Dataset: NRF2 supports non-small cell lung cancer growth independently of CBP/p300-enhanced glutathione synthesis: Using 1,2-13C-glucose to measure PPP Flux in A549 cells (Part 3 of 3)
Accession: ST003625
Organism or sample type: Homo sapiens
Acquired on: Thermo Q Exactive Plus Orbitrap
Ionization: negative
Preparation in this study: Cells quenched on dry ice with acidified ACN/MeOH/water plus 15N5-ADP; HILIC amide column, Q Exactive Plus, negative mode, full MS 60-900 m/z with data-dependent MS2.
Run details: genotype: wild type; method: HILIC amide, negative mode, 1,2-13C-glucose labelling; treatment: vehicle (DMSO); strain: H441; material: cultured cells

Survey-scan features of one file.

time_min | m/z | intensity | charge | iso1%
4.17 | 548.899 | 2.4e6 | 1 | 16
4.17 | 324.914 | 1.3e6 | 1 | 8
4.17 | 422.891 | 9.8e5 | - | -
4.17 | 646.876 | 7.8e5 | 1 | 21
4.17 | 630.903 | 5.6e5 | - | -
4.17 | 632.861 | 5.4e5 | 1 | 23
4.17 | 520.867 | 4.3e5 | - | -
4.17 | 241.217 | 4.1e5 | - | -
4.17 | 616.887 | 3.5e5 | - | -
4.17 | 532.925 | 1.3e6 | 1 | 14
4.17 | 343.020 | 1.2e6 | - | -
4.18 | 249.056 | 1.2e6 | - | -
4.18 | 518.909 | 7.5e5 | 1 | 17
4.18 | 212.033 | 4.2e5 | - | -
4.18 | 434.948 | 4.4e6 | 1 | 13
4.18 | 322.955 | 3.3e6 | 1 | 7
4.18 | 420.933 | 2.1e6 | 1 | 8
4.18 | 308.940 | 5.8e5 | - | -
4.18 | 406.917 | 4.6e5 | - | -
4.18 | 404.958 | 2.5e6 | 1 | 13
4.18 | 516.951 | 2.0e6 | - | -
4.18 | 224.978 | 1.9e6 | - | -
4.18 | 502.936 | 1.0e6 | - | -
4.18 | 614.929 | 6.2e5 | - | -
4.18 | 584.939 | 3.8e5 | - | -
4.18 | 600.913 | 3.6e5 | - | -
4.18 | 518.949 | 3.6e5 | - | -
4.19 | 500.977 | 3.6e6 | 1 | 9
4.19 | 140.963 | 1.7e6 | - | -
4.19 | 486.962 | 1.5e6 | - | -
4.19 | 292.966 | 8.5e5 | - | -
4.19 | 598.955 | 7.3e5 | - | -
4.19 | 327.046 | 6.6e5 | - | -
4.19 | 390.943 | 4.2e5 | - | -
4.20 | 470.988 | 4.9e6 | 1 | 10
4.20 | 141.071 | 2.5e6 | - | -
4.20 | 582.980 | 2.0e6 | - | -
4.20 | 664.983 | 1.1e6 | - | -
4.20 | 456.972 | 1.0e6 | - | -
4.20 | 568.965 | 1.0e6 | - | -
4.20 | 538.975 | 8.5e5 | - | -
4.20 | 552.991 | 3.2e6 | 1 | 16
4.20 | 634.994 | 1.6e6 | - | -
4.20 | 731.013 | 1.5e6 | - | -
4.20 | 374.969 | 1.1e6 | - | -
4.20 | 716.997 | 9.4e5 | - | -
4.20 | 620.978 | 5.5e5 | - | -
4.20 | 205.989 | 3.6e5 | - | -
4.20 | 63.002 | 3.2e5 | - | -
4.21 | 649.010 | 3.9e6 | 1 | 21
4.21 | 194.988 | 1.8e6 | - | -
4.21 | 116.971 | 1.6e6 | - | -
4.21 | 534.001 | 9.5e5 | - | -
4.21 | 344.980 | 8.7e5 | - | -
4.21 | 451.999 | 8.4e5 | - | -
4.21 | 369.996 | 4.9e5 | - | -
4.21 | 141.069 | 4.4e6 | - | -
4.21 | 175.999 | 3.6e6 | - | -
4.21 | 63.961 | 1.5e6 | - | -
4.21 | 258.003 | 9.8e5 | - | -
4.21 | 110.007 | 6.4e5 | - | -
4.21 | 223.125 | 4.9e5 | - | -
4.21 | 82.002 | 4.0e5 | - | -
4.21 | 266.032 | 3.2e5 | - | -
4.21 | 340.006 | 2.3e6 | - | -
4.21 | 217.032 | 2.3e6 | - | -
4.21 | 239.014 | 1.9e6 | - | -
4.21 | 504.012 | 1.7e6 | - | -
4.21 | 586.016 | 1.4e6 | - | -
4.21 | 145.964 | 1.3e6 | - | -
4.21 | 668.019 | 6.6e5 | - | -
4.21 | 109.985 | 4.9e5 | - | -
4.21 | 196.059 | 4.8e5 | - | -
4.21 | 769.012 | 4.4e5 | - | -
4.22 | 600.031 | 4.2e6 | 1 | 23
4.22 | 422.009 | 2.1e6 | - | -
4.22 | 682.035 | 1.9e6 | - | -
4.22 | 764.037 | 9.1e5 | - | -
4.22 | 68.781 | 6.6e5 | - | -
4.22 | 143.023 | 5.6e5 | - | -
4.22 | 99.005 | 4.5e5 | - | -
4.22 | 249.977 | 4.2e5 | - | -
4.22 | 606.008 | 3.5e5 | - | -
4.22 | 539.022 | 1.5e6 | - | -
4.22 | 124.006 | 1.4e6 | - | -
4.22 | 140.997 | 7.6e5 | - | -
4.22 | 305.191 | 6.8e5 | - | -
4.22 | 403.021 | 5.3e5 | - | -
4.22 | 248.967 | 4.6e5 | - | -
4.22 | 64.969 | 4.4e5 | - | -
4.23 | 688.011 | 5.9e5 | - | -
4.23 | 387.267 | 5.8e5 | - | -
4.23 | 426.982 | 5.4e5 | - | -
4.23 | 262.976 | 5.0e5 | - | -
4.23 | 77.893 | 3.9e5 | - | -
4.23 | 605.005 | 2.8e6 | - | -
4.23 | 293.012 | 1.1e6 | - | -
4.23 | 223.008 | 8.3e5 | - | -
4.23 | 508.985 | 5.9e5 | - | -
4.23 | 61.338 | 5.9e5 | - | -
4.23 | 144.024 | 4.1e5 | - | -
4.24 | 523.001 | 4.4e6 | 1 | 19
4.24 | 304.852 | 1.2e6 | - | -
4.24 | 386.782 | 1.1e6 | - | -
4.24 | 158.938 | 8.1e5 | - | -
4.24 | 222.913 | 7.0e5 | - | -
4.24 | 370.011 | 4.8e5 | - | -
4.24 | 90.046 | 4.9e6 | - | -
4.24 | 590.989 | 6.3e5 | - | -
4.24 | 142.242 | 4.6e5 | - | -
4.24 | 277.995 | 4.4e5 | - | -
4.25 | 156.027 | 3.6e6 | - | -
4.25 | 199.069 | 1.1e6 | - | -
4.25 | 158.033 | 9.6e5 | - | -
4.25 | 527.082 | 5.7e5 | - | -
4.25 | 179.055 | 3.7e5 | - | -
4.25 | 580.059 | 5.1e6 | 1 | 26
4.25 | 662.062 | 3.5e6 | 1 | 22
4.25 | 500.062 | 2.8e6 | - | -
4.25 | 744.066 | 1.5e6 | - | -
4.25 | 404.044 | 8.7e5 | - | -
4.25 | 201.076 | 6.6e5 | - | -
4.25 | 280.979 | 6.5e5 | - | -
4.25 | 322.041 | 6.1e5 | - | -
4.25 | 746.072 | 6.1e5 | - | -
4.26 | 418.059 | 3.5e6 | - | -
4.26 | 402.037 | 2.1e6 | - | -
4.26 | 484.040 | 2.0e6 | - | -
4.26 | 320.034 | 1.8e6 | - | -
4.26 | 582.066 | 1.8e6 | - | -
4.26 | 687.008 | 1.5e6 | - | -
4.26 | 566.043 | 1.2e6 | - | -
4.26 | 648.047 | 1.0e6 | - | -
4.26 | 362.982 | 9.2e5 | - | -
4.26 | 468.703 | 6.1e5 | - | -
4.26 | 238.031 | 6.0e5 | - | -
4.26 | 248.980 | 4.1e5 | - | -
4.26 | 636.043 | 3.7e5 | - | -
4.26 | 130.050 | 2.9e6 | - | -
4.26 | 375.015 | 1.5e6 | - | -
4.26 | 376.060 | 1.0e6 | - | -
4.26 | 294.057 | 8.2e5 | - | -
4.26 | 486.047 | 6.4e5 | - | -
4.26 | 117.258 | 5.2e5 | - | -
4.26 | 70.450 | 4.6e5 | - | -
4.27 | 171.027 | 8.0e5 | - | -
4.27 | 140.998 | 8.0e5 | - | -
4.27 | 442.002 | 7.8e5 | - | -
4.27 | 61.338 | 7.3e5 | - | -
4.27 | 144.023 | 3.9e5 | - | -
4.27 | 376.071 | 1.4e6 | - | -
4.27 | 130.061 | 8.5e5 | - | -
4.27 | 198.049 | 4.8e5 | - | -
4.27 | 288.007 | 3.6e5 | - | -
4.28 | 212.065 | 4.7e6 | - | -
4.28 | 540.078 | 1.3e6 | - | -
4.28 | 294.068 | 1.2e6 | - | -
4.28 | 129.004 | 1.1e6 | - | -
4.28 | 621.025 | 8.2e5 | - | -
4.28 | 622.077 | 6.7e5 | - | -
4.28 | 198.038 | 4.9e5 | - | -
4.28 | 283.264 | 4.4e5 | - | -
4.28 | 212.054 | 3.3e6 | - | -
4.28 | 305.195 | 1.4e6 | - | -
4.28 | 458.076 | 1.2e6 | - | -
4.28 | 387.272 | 1.2e6 | - | -
4.28 | 210.007 | 1.2e6 | - | -
4.28 | 458.063 | 9.1e5 | - | -
4.28 | 61.338 | 8.5e5 | - | -
4.28 | 119.034 | 5.2e5 | - | -
4.28 | 551.449 | 4.7e5 | - | -
4.28 | 538.020 | 4.5e6 | - | -
4.28 | 783.027 | 2.3e6 | - | -
4.28 | 61.226 | 1.4e6 | - | -
4.28 | 469.356 | 7.6e5 | - | -
4.28 | 223.126 | 7.2e5 | - | -
4.28 | 137.759 | 3.6e5 | - | -
4.29 | 553.037 | 4.4e6 | 1 | 16
4.29 | 387.047 | 1.3e6 | - | -
4.29 | 469.064 | 1.3e6 | - | -
4.29 | 79.450 | 1.3e6 | - | -
4.29 | 223.031 | 9.6e5 | - | -
4.29 | 469.057 | 9.4e5 | - | -
4.29 | 472.037 | 9.4e5 | - | -
4.29 | 239.077 | 8.3e5 | - | -
4.29 | 68.781 | 7.4e5 | - | -
4.29 | 703.029 | 7.3e5 | - | -
4.29 | 308.031 | 6.6e5 | - | -
4.29 | 77.893 | 4.2e5 | - | -
4.29 | 206.004 | 3.4e5 | - | -
4.29 | 141.008 | 3.2e6 | - | -
4.29 | 717.044 | 1.6e6 | - | -
4.29 | 387.006 | 1.4e6 | - | -
4.30 | 292.011 | 4.7e6 | - | -
4.30 | 305.005 | 1.9e6 | - | -
4.30 | 879.044 | 1.1e6 | - | -
4.30 | 141.032 | 8.7e5 | - | -
4.30 | 76.256 | 8.5e5 | - | -
4.31 | 387.000 | 1.8e6 | - | -
4.31 | 141.006 | 1.7e6 | - | -
4.31 | 468.995 | 1.4e6 | - | -
4.31 | 659.015 | 1.1e6 | - | -
4.31 | 141.029 | 1.1e6 | - | -
4.31 | 211.008 | 3.5e5 | - | -
4.31 | 166.995 | 4.5e6 | 1 | 20
4.31 | 331.002 | 3.2e6 | - | -
4.31 | 70.338 | 2.9e6 | - | -
4.31 | 101.023 | 1.2e6 | - | -
4.31 | 141.005 | 1.2e6 | - | -
4.31 | 305.000 | 8.4e5 | - | -
4.31 | 96.757 | 8.2e5 | - | -
4.31 | 70.337 | 8.1e5 | - | -
4.31 | 251.006 | 6.6e5 | - | -
4.31 | 495.009 | 2.5e6 | 1 | 24
4.31 | 413.005 | 2.5e6 | - | -
4.31 | 145.013 | 2.3e6 | - | -
4.31 | 577.012 | 2.1e6 | - | -
4.31 | 387.053 | 1.8e6 | - | -
4.31 | 398.990 | 7.2e5 | - | -
4.31 | 142.242 | 6.4e5 | - | -
4.31 | 234.983 | 5.1e5 | - | -
4.32 | 248.999 | 4.1e6 | - | -
4.32 | 304.851 | 1.4e6 | - | -
4.32 | 147.020 | 4.4e5 | - | -
4.32 | 307.028 | 5.0e6 | - | -
4.32 | 305.009 | 1.6e6 | - | -
4.32 | 457.018 | 1.4e6 | - | -
4.32 | 79.450 | 1.2e6 | - | -
4.32 | 169.002 | 8.1e5 | - | -
4.32 | 118.968 | 7.5e5 | - | -
4.32 | 468.700 | 7.1e5 | - | -
4.32 | 316.987 | 6.5e5 | - | -
4.32 | 291.016 | 5.5e5 | - | -
4.32 | 769.010 | 3.9e5 | - | -
4.33 | 95.980 | 1.0e6 | - | -
4.33 | 70.450 | 5.1e5 | - | -
4.33 | 223.005 | 4.0e5 | - | -
4.34 | 140.964 | 2.3e6 | - | -
4.34 | 186.038 | 1.0e6 | - | -
4.34 | 118.050 | 4.4e6 | - | -
4.34 | 524.004 | 6.0e5 | - | -
4.34 | 784.030 | 5.1e5 | - | -
4.35 | 364.060 | 1.9e6 | - | -
4.35 | 528.067 | 1.3e6 | - | -
4.35 | 446.063 | 2.1e6 | - | -
4.36 | 635.041 | 2.7e6 | 1 | 23
4.36 | 282.057 | 1.8e6 | - | -
4.36 | 61.338 | 7.2e5 | - | -
4.36 | 117.018 | 1.0e6 | - | -
4.36 | 221.004 | 8.7e5 | - | -
4.36 | 610.069 | 6.3e5 | - | -
4.36 | 109.985 | 6.2e5 | - | -
4.36 | 633.008 | 5.6e5 | - | -
4.36 | 142.073 | 3.5e5 | - | -
4.37 | 798.045 | 1.4e6 | - | -
4.38 | 580.059 | 2.0e6 | 1 | 17
4.38 | 550.613 | 4.2e5 | - | -
4.38 | 416.053 | 3.5e6 | - | -
4.38 | 498.056 | 2.2e6 | - | -
4.38 | 341.109 | 1.3e6 | - | -
4.38 | 662.062 | 1.1e6 | - | -
4.38 | 166.043 | 7.5e5 | - | -
4.38 | 731.053 | 5.4e5 | - | -
4.38 | 248.980 | 4.6e5 | - | -
4.39 | 238.031 | 3.7e6 | - | -
4.39 | 334.050 | 2.9e6 | - | -
4.39 | 252.046 | 1.6e6 | - | -
4.39 | 386.780 | 1.1e6 | - | -
4.39 | 812.052 | 8.6e5 | - | -
4.39 | 744.066 | 5.4e5 | - | -
4.39 | 141.964 | 3.4e5 | - | -
4.39 | 239.077 | 3.3e5 | - | -
4.39 | 387.006 | 1.2e6 | - | -
4.39 | 142.011 | 1.3e6 | - | -
4.39 | 306.019 | 1.2e6 | - | -
4.39 | 222.912 | 7.0e5 | - | -
4.39 | 249.976 | 4.3e5 | - | -
4.40 | 648.047 | 4.0e6 | 1 | 21
4.40 | 730.050 | 1.9e6 | - | -
4.40 | 387.047 | 1.1e6 | - | -
4.40 | 300.992 | 7.5e5 | - | -
4.40 | 197.006 | 7.2e5 | - | -
4.40 | 127.005 | 7.1e5 | - | -
4.40 | 444.985 | 7.0e5 | - | -
4.40 | 382.995 | 6.9e5 | - | -
4.40 | 68.781 | 5.9e5 | - | -
4.40 | 70.450 | 4.6e5 | - | -
4.40 | 115.002 | 7.4e5 | - | -
4.40 | 165.040 | 7.1e5 | - | -
4.40 | 321.037 | 7.1e5 | - | -
4.41 | 225.024 | 1.9e6 | - | -
4.41 | 135.029 | 1.1e6 | - | -
4.41 | 266.062 | 5.7e5 | - | -
4.41 | 127.047 | 4.8e5 | - | -
4.41 | 102.055 | 1.3e6 | - | -
4.41 | 430.068 | 8.5e5 | - | -
4.41 | 348.065 | 8.2e5 | - | -
4.41 | 512.071 | 6.7e5 | - | -
4.42 | 184.058 | 2.2e6 | - | -
4.43 | 61.338 | 7.8e5 | - | -
4.43 | 469.359 | 6.6e5 | - | -
4.43 | 114.935 | 3.4e5 | - | -
4.43 | 77.893 | 3.3e5 | - | -
4.43 | 61.227 | 5.0e6 | - | -
4.43 | 703.028 | 6.1e5 | - | -
4.43 | 277.995 | 4.0e5 | - | -
4.43 | 387.273 | 1.1e6 | - | -
4.43 | 127.046 | 7.8e5 | - | -
4.43 | 442.002 | 4.9e5 | - | -
4.43 | 551.452 | 4.1e5 | - | -
4.43 | 524.004 | 3.7e5 | - | -
4.44 | 305.196 | 1.3e6 | - | -
4.44 | 223.127 | 7.5e5 | - | -
4.44 | 139.805 | 6.3e5 | - | -
4.44 | 142.241 | 5.4e5 | - | -
4.44 | 468.985 | 4.6e5 | - | -
4.45 | 462.109 | 2.6e6 | - | -
4.45 | 544.112 | 1.8e6 | - | -
4.45 | 469.057 | 7.2e5 | - | -
4.45 | 171.027 | 5.1e5 | - | -
4.45 | 380.105 | 4.1e6 | - | -
4.45 | 626.115 | 8.5e5 | - | -
4.45 | 448.093 | 5.0e5 | - | -
4.45 | 452.015 | 3.3e5 | - | -
4.46 | 284.087 | 9.6e5 | - | -
4.46 | 223.008 | 9.4e5 | - | -
4.46 | 305.000 | 7.1e5 | - | -
4.46 | 366.089 | 5.4e5 | - | -
4.46 | 137.759 | 3.3e5 | - | -
4.46 | 302.101 | 3.6e6 | - | -
4.46 | 808.135 | 1.2e6 | - | -
4.46 | 126.995 | 7.4e5 | - | -
4.46 | 712.117 | 6.6e5 | - | -
4.47 | 644.130 | 4.1e6 | 1 | 28
4.47 | 726.133 | 2.3e6 | - | -
4.47 | 466.107 | 1.6e6 | - | -
4.47 | 548.110 | 1.4e6 | - | -
4.47 | 304.851 | 1.2e6 | - | -
4.47 | 630.114 | 1.1e6 | - | -
4.47 | 152.995 | 5.9e5 | - | -
4.47 | 62.459 | 3.7e5 | - | -
4.47 | 234.998 | 3.2e5 | - | -
4.47 | 391.072 | 1.5e6 | - | -
4.47 | 384.104 | 1.4e6 | - | -
4.47 | 473.074 | 1.4e6 | - | -
4.47 | 386.780 | 9.6e5 | - | -
4.48 | 555.077 | 9.4e5 | - | -
4.48 | 222.912 | 7.3e5 | - | -
4.48 | 61.338 | 5.8e5 | - | -
4.48 | 145.061 | 4.7e6 | - | -
4.48 | 82.002 | 8.5e5 | - | -
4.48 | 637.081 | 4.7e5 | - | -
4.49 | 309.068 | 1.5e6 | - | -
4.49 | 387.047 | 1.1e6 | - | -
4.49 | 468.702 | 7.0e5 | - | -
4.49 | 283.264 | 6.3e5 | - | -
4.50 | 141.028 | 9.8e5 | - | -
4.50 | 95.980 | 5.1e5 | - | -
4.50 | 79.450 | 8.8e5 | - | -
4.50 | 141.001 | 7.9e5 | - | -
4.50 | 470.050 | 4.8e5 | - | -
4.50 | 196.054 | 3.9e5 | - | -
4.50 | 197.057 | 2.0e6 | - | -
4.50 | 195.050 | 1.1e6 | - | -
4.50 | 179.037 | 6.9e5 | - | -
4.50 | 61.338 | 6.8e5 | - | -
4.50 | 68.781 | 4.8e5 | - | -
4.50 | 155.031 | 4.7e5 | - | -
4.51 | 158.938 | 6.0e5 | - | -
4.51 | 370.011 | 3.8e5 | - | -
4.51 | 551.453 | 3.4e5 | - | -
4.51 | 119.034 | 4.4e5 | - | -
4.51 | 114.935 | 3.7e5 | - | -
4.52 | 104.034 | 5.1e6 | - | -
4.52 | 268.041 | 1.6e6 | - | -
4.52 | 305.196 | 1.1e6 | - | -
4.52 | 387.274 | 9.9e5 | - | -
4.52 | 223.127 | 7.2e5 | - | -
4.52 | 143.023 | 6.3e5 | - | -
4.52 | 469.359 | 5.4e5 | - | -
4.52 | 172.022 | 8.3e5 | - | -
4.52 | 214.052 | 5.9e5 | - | -
4.52 | 320.997 | 3.8e5 | - | -
4.52 | 511.017 | 3.7e5 | - | -
4.53 | 141.026 | 1.2e6 | - | -
4.53 | 141.003 | 9.7e5 | - | -
4.53 | 199.033 | 1.1e6 | - | -
4.53 | 187.041 | 7.2e5 | - | -
4.53 | 295.052 | 2.5e6 | - | -
4.53 | 706.068 | 1.2e6 | - | -
4.53 | 705.066 | 9.8e5 | - | -
4.53 | 386.781 | 7.4e5 | - | -
4.53 | 468.700 | 4.1e5 | - | -
4.54 | 377.055 | 2.8e6 | - | -
4.54 | 459.059 | 2.3e6 | - | -
4.54 | 446.042 | 1.0e6 | - | -
4.54 | 528.045 | 6.3e5 | - | -
4.54 | 61.338 | 6.1e5 | - | -
4.54 | 788.071 | 5.4e5 | - | -
4.54 | 283.264 | 4.7e5 | - | -
